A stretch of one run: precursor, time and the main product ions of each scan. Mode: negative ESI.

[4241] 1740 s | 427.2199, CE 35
MZ	Abund [%]
128.019	17
129.047	5
145.998	2
199.078	2
225.287	1
229.272	7
243.182	1
244.200	2
282.144	2
298.156	3
300.239	100
313.267	1
339.290	1
341.196	1
353.939	1
366.319	3
367.338	2
384.309	10
385.355	14
387.392	2
410.220	50
411.330	7

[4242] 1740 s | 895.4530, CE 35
MZ	Abund [%]
313.191	8
325.093	6
343.175	21
422.345	3
533.491	10
550.458	5
551.437	18
590.511	5
608.478	2
638.391	4
680.044	4
701.437	4
718.441	4
719.526	16
731.365	3
833.490	2
847.549	19
859.438	3
865.459	46
876.403	7
877.485	100
878.566	3

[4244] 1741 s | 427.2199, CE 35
MZ	Abund [%]
127.967	29
181.028	1
183.174	1
225.225	2
243.111	7
280.191	4
298.264	36
365.319	13
383.307	10
409.226	100

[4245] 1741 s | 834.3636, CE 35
MZ	Abund [%]
486.397	2
503.472	7
565.316	7
583.378	10
584.436	4
601.388	4
618.392	4
701.495	5
702.450	5
703.312	2
719.408	6
720.507	4
768.382	2
780.403	4
781.426	3
790.382	2
798.353	18
799.392	16
800.350	5
816.420	100
817.361	65
818.430	9

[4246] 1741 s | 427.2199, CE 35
MZ	Abund [%]
127.971	20
128.979	4
184.096	1
199.136	1
211.183	1
225.122	2
229.273	10
243.070	3
244.081	3
282.266	2
298.281	6
299.201	15
300.287	100
353.429	1
354.210	1
366.387	7
384.278	9
385.302	10
387.362	4
410.244	75
411.299	8
412.146	2

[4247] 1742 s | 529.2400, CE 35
MZ	Abund [%]
210.170	1
228.089	2
251.176	2
299.146	8
300.277	2
356.176	3
395.286	4
396.321	1
413.313	51
414.316	100
467.212	1
484.516	6
485.415	12
494.366	4
498.308	1
499.404	3
510.242	9
511.333	38
512.278	3

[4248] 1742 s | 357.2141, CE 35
MZ	Abund [%]
112.897	3
113.900	6
115.015	2
116.002	1
131.063	11
145.117	2
152.011	2
166.977	2
210.972	2
224.216	2
240.274	3
242.174	100
243.181	1
267.152	1
268.129	1
284.161	2
285.301	2
313.228	11
314.228	5
315.374	2
339.245	47
340.270	5

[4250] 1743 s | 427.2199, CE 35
MZ	Abund [%]
127.949	29
183.131	2
199.168	1
201.016	1
225.006	1
243.141	6
280.231	4
298.259	33
365.343	14
383.309	11
409.325	100

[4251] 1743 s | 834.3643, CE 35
MZ	Abund [%]
458.309	3
503.361	5
565.371	6
566.346	3
583.304	10
584.325	4
601.438	5
618.429	4
701.354	4
702.382	6
719.443	6
720.545	4
768.361	2
780.357	4
781.472	3
790.465	2
798.366	20
799.395	19
800.471	3
816.362	100
817.355	76
818.422	10

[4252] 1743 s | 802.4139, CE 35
MZ	Abund [%]
441.392	3
521.405	13
539.371	1
783.849	11
784.457	100

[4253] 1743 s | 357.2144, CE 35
MZ	Abund [%]
112.973	3
113.987	6
116.052	3
127.062	2
131.044	10
145.106	2
166.169	2
211.105	3
227.110	3
240.221	5
242.254	100
254.294	2
258.278	1
267.143	2
268.074	3
271.187	2
284.236	6
313.238	14
314.336	6
327.246	1
339.212	81
340.360	10

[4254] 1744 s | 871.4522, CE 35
MZ	Abund [%]
524.360	4
596.378	4
724.504	9
742.474	4
827.344	1
835.535	1
853.403	100
854.515	6

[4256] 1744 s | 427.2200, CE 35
MZ	Abund [%]
127.938	31
163.131	1
181.095	2
183.141	1
199.174	1
201.198	1
225.113	1
243.173	6
254.176	1
280.142	4
298.293	39
321.370	1
365.246	13
383.285	11
409.277	100

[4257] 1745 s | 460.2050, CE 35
MZ	Abund [%]
281.106	4
313.258	1
331.336	2
415.325	3
416.246	2
429.330	2
430.355	1
442.188	100

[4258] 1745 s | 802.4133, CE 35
MZ	Abund [%]
441.299	3
521.277	12
758.605	1
784.402	100

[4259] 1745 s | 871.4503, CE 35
MZ	Abund [%]
395.178	1
524.387	4
596.406	4
706.435	1
724.426	11
725.493	1
741.547	1
742.547	4
827.554	3
835.310	3
841.421	1
852.836	14
853.462	100
854.501	9

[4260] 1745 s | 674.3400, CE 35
MZ	Abund [%]
381.413	1
527.417	2
544.395	1
545.349	3
559.529	7
595.383	7
612.489	9
621.328	7
629.567	2
630.425	4
637.650	1
638.338	6
639.402	39
643.478	3
644.463	3
655.557	19
656.470	100
657.534	3

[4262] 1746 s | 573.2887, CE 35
MZ	Abund [%]
511.336	5
528.321	1
529.365	2
537.199	2
538.403	3
555.284	100
556.328	4

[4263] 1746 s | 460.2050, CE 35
MZ	Abund [%]
281.209	3
313.238	1
331.237	2
415.402	3
416.383	2
429.404	2
442.202	100

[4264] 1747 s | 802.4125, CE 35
MZ	Abund [%]
441.413	4
521.331	10
758.536	2
784.405	100

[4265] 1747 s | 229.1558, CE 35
MZ	Abund [%]
99.990	1
115.906	42
130.072	5
185.097	100
211.099	2

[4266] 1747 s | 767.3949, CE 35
MZ	Abund [%]
423.279	12
424.319	9
450.447	4
489.470	5
490.376	12
505.359	5
533.260	16
534.381	12
551.397	11
552.484	16
602.357	5
603.489	6
680.448	18
681.524	26
705.479	13
706.448	30
720.525	5
724.440	8
737.457	5
738.486	9
749.340	36
750.378	100

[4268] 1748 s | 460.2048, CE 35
MZ	Abund [%]
281.200	5
313.303	2
331.217	3
397.372	1
415.321	4
416.383	2
429.357	3
430.382	1
442.268	100

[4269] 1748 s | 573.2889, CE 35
MZ	Abund [%]
339.326	1
511.327	4
528.385	1
529.361	2
537.396	2
538.374	2
555.284	100
556.246	3

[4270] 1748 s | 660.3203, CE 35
MZ	Abund [%]
399.325	1
598.544	2
615.383	2
616.392	3
624.427	2
625.513	1
629.433	1
630.457	1
641.661	19
642.371	100
643.433	2

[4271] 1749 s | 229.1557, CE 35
MZ	Abund [%]
115.944	45
130.077	5
185.115	100
211.153	1

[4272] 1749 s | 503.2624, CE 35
MZ	Abund [%]
164.006	2
224.224	5
241.157	3
257.206	2
261.142	44
320.308	4
355.366	1
373.300	2
387.314	1
389.333	10
425.408	1
441.415	2
458.283	4
459.320	5
466.559	1
467.302	2
469.308	23
472.339	2
473.295	1
484.262	16
485.332	14
486.330	100

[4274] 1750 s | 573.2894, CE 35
MZ	Abund [%]
312.187	1
443.312	1
444.472	1
511.382	5
528.327	1
529.325	2
537.350	2
538.401	2
542.507	1
554.422	7
555.341	100
556.351	3

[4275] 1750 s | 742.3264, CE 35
MZ	Abund [%]
356.249	2
448.034	1
466.365	3
577.290	5
595.305	21
613.422	20
697.588	1
698.472	4
706.435	4
711.541	1
712.508	1
724.386	100

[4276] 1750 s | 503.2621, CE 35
MZ	Abund [%]
147.033	1
164.086	3
197.171	1
217.230	1
224.169	3
241.129	3
261.142	45
320.357	3
345.220	2
373.347	2
389.349	10
441.401	3
458.362	3
459.367	3
467.345	2
469.307	25
472.436	3
484.303	14
485.444	13
486.333	100
487.380	1

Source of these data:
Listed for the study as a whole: food metagenome, blank sample
Mass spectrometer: LTQ-FT (Thermo Fisher Scientific)
Sample: organism: food metagenome; food: Natto
Project: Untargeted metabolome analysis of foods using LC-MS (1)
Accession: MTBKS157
